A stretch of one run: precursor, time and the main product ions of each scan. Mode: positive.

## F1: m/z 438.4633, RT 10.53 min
strong (>30%): 134.9985 149.0221 164.1516 171.0082 184.8932 186.9063 197.0428 242.2735 267.7114 283.1515 287.2242 295.1934 301.1374 306.7572 315.1568 316.1612 346.2423 347.2872 350.2936 371.1613 395.3161 406.7039 408.3347 416.2658 424.9087 427.0443 427.2499 427.7600 435.4863 436.2142

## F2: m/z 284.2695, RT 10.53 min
strong (>30%): 135.0491 163.1436 216.9230 218.9955 220.9903 230.8718 235.8935 238.2004 242.2435 254.1042 266.2938 268.2974

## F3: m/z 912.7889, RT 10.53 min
strong (>30%): 494.5651 495.5695
medium (5-30%): 226.9506 496.5689 498.8975 909.6412
weak (<5%): 107.9906 302.0532 326.3107 346.7905 352.8019 356.2851 356.9652 362.9337 363.9313 371.1755 410.4081 427.2967 429.9275 430.9025 441.2991 442.3151 493.5553 494.8071 495.2878 495.7074 498.0968 522.6094 566.8801 586.8417 591.2578 708.8017 711.1027 740.0390 780.8374 908.2108

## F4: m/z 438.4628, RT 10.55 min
strong (>30%): 171.0242 171.2116 189.0127 214.2516 242.2837 249.7496 262.1125 271.2528 288.7714 294.9514 315.1545 316.1646 343.0810 346.7950 360.3273 371.1590 382.2485 386.0862 387.7496 389.1811 391.0125 392.7535 406.7169 406.8011 419.4394

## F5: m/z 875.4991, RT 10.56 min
strong (>30%): 457.2716 458.2769
medium (5-30%): 158.9630 226.9519 430.9110 453.2916 459.2750 460.2769 593.2711
weak (<5%): 198.9724 240.9574 252.8752 288.9236 294.9396 304.8268 311.3298 341.2149 353.9199 362.9182 431.9359 441.2971 451.2149 454.2959 459.4178 462.8576 488.2088 502.8565 505.3629 533.2604 568.8302 600.3443 634.8797 746.4777 871.5815 872.6082 873.5773

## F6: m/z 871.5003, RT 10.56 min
strong (>30%): 457.2702
medium (5-30%): 195.0206 226.9498 441.2958 441.3744 442.2983 453.1727 453.2916 455.2618 458.2741 459.2765 468.3620 498.9078 533.2584 593.2726
weak (<5%): 155.9685 227.9499 235.1337 333.2165 340.0397 376.7829 385.8829 407.2990 430.9171 432.9124 450.5095 452.5219 454.3070 487.3080 529.9851 539.2510 566.8887 582.1287 634.9171 693.8119 868.5668

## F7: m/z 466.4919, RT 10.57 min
strong (>30%): 127.1479 149.0222 180.9805 196.9902 214.2545 216.9278 223.0071 235.0269 238.8986 239.1446 265.9568 266.1191 272.0563 301.0690 307.0228 329.8253 348.3716 394.2100 395.2576 399.2011 400.2180 400.8129 409.2972 419.3078 420.3264 423.8480 425.3322 427.2804 446.2495 463.3029 464.4728

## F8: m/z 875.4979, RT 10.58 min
strong (>30%): 457.2724
medium (5-30%): 362.9208 441.2996 455.3130 458.2748 459.2693 593.2751 872.5764
weak (<5%): 186.8958 226.9583 301.2313 320.8601 330.9321 371.2683 406.9255 430.9336 442.3017 455.2539 457.3545 457.9518 458.1307 458.8295 458.9616 459.8444 465.8547 472.8944 533.2516 561.2529 568.8966 571.4639 720.6820 737.7743 738.9584 757.4855 871.5604 873.5731

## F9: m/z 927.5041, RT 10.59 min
strong (>30%): 441.2998 442.2985
medium (5-30%): 93.0007 226.9506 229.1191 349.2040 371.1571 443.3116 444.3097 447.9198 457.2751 472.8901 478.7235 498.8992 502.9056 506.5803 507.1328 508.5793 509.2801 509.3518 509.5449 509.5902 510.5641 510.5940 515.2381 515.7983 541.8139 622.7969 714.8287 722.8043 790.8119 792.2960 838.4968 864.7661 925.6033 925.7649

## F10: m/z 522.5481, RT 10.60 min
strong (>30%): 252.8741 269.8808 320.8575 358.1655 388.8533 441.2975 442.3032 519.8134 520.3171 520.5825
medium (5-30%): 171.0212 184.8866 218.9218 252.9636 259.1085 268.3075 271.3228 282.3251 294.2062 317.9327 387.1335 389.1998 389.8635 405.8296 422.3368 436.4793 444.2961 451.9242 453.1856 457.2702 457.3081 479.4062 503.2599 506.1896

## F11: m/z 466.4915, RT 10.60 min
strong (>30%): 149.0269 205.0280 209.0234 226.9371 226.9596 233.0083 243.9498 247.0207 261.0402 276.1747 305.1492 321.2016 328.9038 333.2121 351.1395 395.2607 398.9165 419.3135 449.3434 450.8082 460.1592 463.7688 464.2703 464.3818

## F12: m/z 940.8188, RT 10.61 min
strong (>30%): 522.5949 523.5966
medium (5-30%): 106.8769 158.9629 187.1131 200.9585 226.9491 243.9436 252.8750 293.0333 362.9260 379.9093 420.8904 438.4895 441.2814 442.3103 466.2145 494.5593 498.8988 518.2449 520.4442 524.6035 527.2938 527.3304 530.7217 538.2199 551.3632 556.8809 559.3394 566.8868 580.2565 603.5377 634.8642 803.4960 893.4476 938.5881

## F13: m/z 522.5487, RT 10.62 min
strong (>30%): 252.8771 320.8690 385.1839 388.8533 441.2979 442.2948 520.5800
medium (5-30%): 100.0451 184.8964 185.1398 214.1467 216.9189 231.1928 255.1683 270.3143 276.9088 277.0710 305.8871 321.8551 330.8595 374.1185 414.3161 417.4447 433.3263 441.3585 449.2724 453.1719 455.2602 457.2153 497.9778 498.9418 503.2758 519.3653 520.5442 520.8401

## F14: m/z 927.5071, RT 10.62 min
strong (>30%): 441.2964 442.2980
medium (5-30%): 154.1448 158.9639 205.1182 219.1402 219.8447 226.9510 244.1023 270.9775 430.9107 443.3040 457.2663 495.5635 505.2731 508.5818 509.2876 509.3295 510.2848 510.3149 510.5558 524.8668 730.7968 790.7785 857.7698 924.8746
weak (<5%): 283.7081 315.1617 346.9023 378.1396 379.9216 507.1313 508.3147 511.1989 515.9066 560.5222

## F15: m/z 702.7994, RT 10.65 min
strong (>30%): 226.9508 430.9166
medium (5-30%): 132.9789 158.9653 226.8483 252.8857 286.3118 286.9120 287.1918 288.9175 294.9420 352.7276 362.9236 419.3166 430.4206 431.9176 441.2939 442.3165 470.3461 485.9177 498.3523 498.9020 499.8937 538.4810 566.8848 619.3916 634.8831 669.4808 670.4491 676.7340 694.8517 698.4830 698.9792 699.4897 699.7396 700.3669

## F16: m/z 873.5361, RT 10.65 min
strong (>30%): 441.2968 455.3124 457.2719
medium (5-30%): 226.9496 430.9136 438.4979 442.2994 443.3010 453.3006 454.2993 456.3133 458.2708 459.2698 498.8919 533.2562 534.2492 592.2684 593.2745 594.2797 871.5669
weak (<5%): 120.9008 148.1205 158.9633 283.2667 286.9322 288.9209 352.8995 355.0296 362.9328 420.8823 430.8859 457.2039 480.5419 517.1562 737.1493 871.9745

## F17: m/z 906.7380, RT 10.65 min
strong (>30%): 158.9617 226.9498 441.2949 494.5660
medium (5-30%): 182.0157 227.9495 269.1242 286.8142 294.9406 320.7610 362.9185 369.2477 418.3449 430.9073 439.1710 442.3082 442.8398 442.9026 472.9319 474.8014 478.8597 484.5282 485.3198 488.8659 489.7940 490.4328 491.5395 535.1110 566.8978 632.1740 634.1066 702.8677 703.8589 770.8606 838.8541 904.6163

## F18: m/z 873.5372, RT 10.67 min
strong (>30%): 441.2979 442.3012 453.2986 455.3148 456.3163 457.2726
medium (5-30%): 226.9530 284.9176 315.1582 430.9174 443.3102 454.3054 458.2745 497.3459 592.2727 593.2753 594.2847 871.5726
weak (<5%): 158.9612 242.9303 318.8618 322.9968 337.6936 362.9274 438.5191 440.5202 455.2628 456.4992 456.8535 458.3248 480.5536 494.2445 520.2439 560.8270 770.8502 838.8356

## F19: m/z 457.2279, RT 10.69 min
strong (>30%): 455.3138
weak (<5%): 126.9813 175.0135 183.0159 184.8916 320.8637 375.2292 405.2188 413.2558 447.2437 454.2931

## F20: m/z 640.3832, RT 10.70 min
strong (>30%): 174.9398 218.9261 221.1131 224.0908 226.9564 226.9954 228.0249 255.2266 277.1815 311.2221 311.2923 329.0970 329.2450 347.2967 369.7950 371.1547 372.1549 429.2825 432.9140 441.3007 441.3341 447.4373 495.0003 574.1837 603.3876 629.9498 630.2151 631.0352 632.9404 636.5298 637.4224 637.9639 638.4239 638.5797
medium (5-30%): 442.3044

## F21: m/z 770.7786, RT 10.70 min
strong (>30%): 226.9512
medium (5-30%): 158.9629 173.1469 187.1468 235.1406 242.9236 279.9346 283.1532 294.9302 320.8577 334.3337 349.3131 351.9324 352.3506 352.9224 353.9024 361.2319 362.9332 395.2234 399.3362 404.9025 430.9123 440.7993 441.2954 442.2961 498.9028 551.1655 566.8907 572.2210 601.4341 634.8091 634.8688 702.8737 703.8665 705.4723 733.1523

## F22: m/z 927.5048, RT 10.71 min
strong (>30%): 441.2958 442.3030
medium (5-30%): 158.9654 189.0216 190.2025 200.9515 226.9527 243.9357 244.8409 249.0497 316.1630 320.8635 321.8670 343.1854 372.1597 443.2977 444.3247 456.8385 494.5594 495.5664 508.5840 509.2860 509.3895 509.5851 523.5972 537.9230 554.8106 563.4633 575.1329 615.4714 730.8375 796.7896 859.5984 861.0634 922.9971 925.6255

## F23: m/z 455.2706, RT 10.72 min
strong (>30%): 252.8763 315.1585 320.8600 371.1621 413.2622 453.2984
medium (5-30%): 171.0065 175.0161 184.8888 216.9168 242.9235 270.9719 296.3276 298.8437 300.3109 323.0389 329.1749 330.1625 353.4344 362.1361 371.4075 385.1807 386.1814 387.1359 413.3501 414.2649 424.0132 426.1177 438.2793 451.7363 452.4851 452.8069

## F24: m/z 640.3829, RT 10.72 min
strong (>30%): 158.9853 214.1707 226.9563 228.9662 230.8730 232.1295 233.1219 284.2657 301.1735 371.1572 375.9347 430.9147 441.3016 457.3062 474.8624 507.1597 507.2896 514.8287 570.3373 575.1326 608.0200 611.4299 620.5860 621.2206 630.6893 636.4993 636.9010 637.0617 637.2978 637.9691 638.4705 638.6589

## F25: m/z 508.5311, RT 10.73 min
strong (>30%): 441.2970
medium (5-30%): 442.2995 443.3099
weak (<5%): 90.9781 95.8725 140.9942 158.9602 220.9355 226.9653 239.1269 266.2887 271.3094 292.1125 315.1588 348.4061 372.1710 374.8793 410.4062 437.1844 439.1476 441.1625 442.0615 442.8700 452.1804 453.7855 465.7874 466.3673 467.5584 471.8017 472.4070 488.8304 506.5542

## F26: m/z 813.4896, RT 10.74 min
strong (>30%): 535.2683 536.2722
medium (5-30%): 226.9496 534.2607 537.2744
weak (<5%): 103.0532 121.1001 135.0036 135.0568 158.9613 179.0110 200.9499 212.0300 227.9557 256.1716 260.8939 264.2741 329.2485 338.9446 362.9243 370.8825 371.1637 371.2198 400.4185 441.2914 442.3077 448.2204 461.2332 534.9412 537.4385 551.4131 745.4081 797.4150 811.5396 811.7693 813.4866

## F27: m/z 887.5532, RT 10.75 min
strong (>30%): 455.3118 456.3140
medium (5-30%): 158.9613 226.9542 375.1945 388.8410 404.9163 409.1899 441.2998 453.2965 457.2714 457.3156 466.5282 467.5331 471.2892 547.2717 607.2883 752.7857 843.8552
weak (<5%): 133.0983 239.9431 252.8764 310.9132 329.1707 351.1601 430.9162 454.5447 458.2688 478.8036 498.8993 537.2540 538.7817 583.8939 682.7837 841.6602 883.6083

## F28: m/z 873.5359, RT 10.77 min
strong (>30%): 441.2967 455.3128 456.3166
medium (5-30%): 226.9516 442.2993 443.3031 453.2966 457.2690 457.3191
weak (<5%): 315.1561 329.1726 438.5027 444.3018 454.3024 458.2750 593.2770

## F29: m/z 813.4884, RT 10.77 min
strong (>30%): 534.2596 535.2675 536.2723
medium (5-30%): 226.9518 537.2759
weak (<5%): 200.9509 252.8780 441.2945 461.2372 507.2728

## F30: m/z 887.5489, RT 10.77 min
strong (>30%): 455.3112 456.3176
medium (5-30%): 226.9504 315.1628 453.2974 457.2725 457.3194 466.5313 471.2807 473.2904
weak (<5%): 132.9906 134.9621 216.9288 242.9332 243.9515 318.8713 330.1775 405.0430 408.1284 424.8993 441.3045 454.2965 458.2720 467.5334 471.2407 471.3424 472.2919 606.2863 608.8749 609.1597 639.2693 660.8043 665.4826 725.1418 856.3177 885.5810

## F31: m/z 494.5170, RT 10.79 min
strong (>30%): 455.3143 456.3154
medium (5-30%): 226.9514 457.3199 492.5510
weak (<5%): 242.2831 270.3149 362.9311 430.9131 453.2925 454.3045

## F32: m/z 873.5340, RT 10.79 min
strong (>30%): 441.2973 455.3138
medium (5-30%): 226.9512 442.3023 456.3187 457.2726
weak (<5%): 315.1562 438.5012 443.3033 453.3012 457.3203 458.2721 533.2509 593.2739

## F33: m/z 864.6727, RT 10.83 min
strong (>30%): 441.2962 442.3020
medium (5-30%): 226.9534 262.8993 320.8686 362.8482 362.9305 413.9815 430.9148 443.3046 449.3544 592.8441 649.0519 727.8242 728.7921 731.8398
weak (<5%): 171.0056 184.8879 218.9340 252.8754 255.8111 257.9606 294.9372 317.1503 354.0966 386.8578 388.8446 431.2387 454.8418 467.3737 634.8801 653.3935 698.9615 699.6930 735.4238 862.6720

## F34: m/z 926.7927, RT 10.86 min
strong (>30%): 494.5658 495.5701
medium (5-30%): 226.9504 441.2926 496.5714 924.0045
weak (<5%): 265.1595 310.8357 397.2396 430.9174 439.1592 455.3039 456.3102 488.8884 491.3818 492.5470 494.4477 495.2578 495.3069 496.8399 497.1149 498.8962 506.8739 508.5969 509.2959 509.5857 570.8663 650.7620 659.7572 719.0690 762.8065 787.8262 791.4614 795.4297 801.5754 924.6458

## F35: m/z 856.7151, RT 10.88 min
strong (>30%): 441.2973
medium (5-30%): 226.9519 438.5051 442.3009 443.3046
weak (<5%): 171.0005 243.9371 315.1558 320.8752 350.1689 430.9241 437.3722 439.5041 441.3972 444.3065 455.3167 482.3128 645.8526 711.7615 719.8566 721.8623 853.7337

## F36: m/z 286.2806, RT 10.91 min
strong (>30%): 168.9869 206.9680 216.9773 219.9890 226.0779 257.2444 263.0603 266.0540 268.2946 284.2514 284.2979 284.3325

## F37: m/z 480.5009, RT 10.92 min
strong (>30%): 441.2981 442.3001
medium (5-30%): 133.0673 149.0242 158.9641 171.0106 201.1165 228.2683 240.2730 242.2803 243.9408 257.2641 270.3163 275.1633 276.1677 284.2917 293.1839 299.1801 325.0225 337.1475 351.2451 358.4040 413.1272 433.3238 439.3127 442.0863 443.3291 458.3533 458.8263 478.3766 478.5388
weak (<5%): 443.2943

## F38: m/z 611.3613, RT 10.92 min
strong (>30%): 111.1119 158.9623 159.9743 200.9500 228.9592 255.2255 270.9808 282.3133 320.8817 331.1858 361.2311 371.0734 384.2357 426.2734 446.8866 447.9167 454.7607 455.3082 473.8308 495.5712 509.5374 520.5804 521.5924 542.8861 544.8351 561.9150 576.3886 577.8801 582.4044 608.5357 608.6255 608.7124 609.6608 611.3613
medium (5-30%): 226.9533

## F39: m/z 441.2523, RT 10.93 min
strong (>30%): 438.5029 439.5057
medium (5-30%): 371.1613
weak (<5%): 181.9449 325.0296 372.1611 420.1292 432.2677 438.3191

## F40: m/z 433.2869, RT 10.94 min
strong (>30%): 149.0222 226.9525
medium (5-30%): 125.0769 127.1469 128.1487 128.1668 134.9423 141.1639 144.9976 150.0281 151.0300 158.9631 167.0326 168.0338 182.8963 227.9550 250.0702 275.1675 293.1750 297.9423 308.1920 311.2948 320.8674 362.9226 388.8496 431.1835
weak (<5%): 289.1812 321.8665

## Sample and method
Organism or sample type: Cyanobacteria
Instrument: maXis
Preparation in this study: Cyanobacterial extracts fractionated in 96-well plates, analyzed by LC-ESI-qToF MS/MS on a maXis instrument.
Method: LC-ESI-qToF MS/MS, maXis
Project: Cyanobacteria
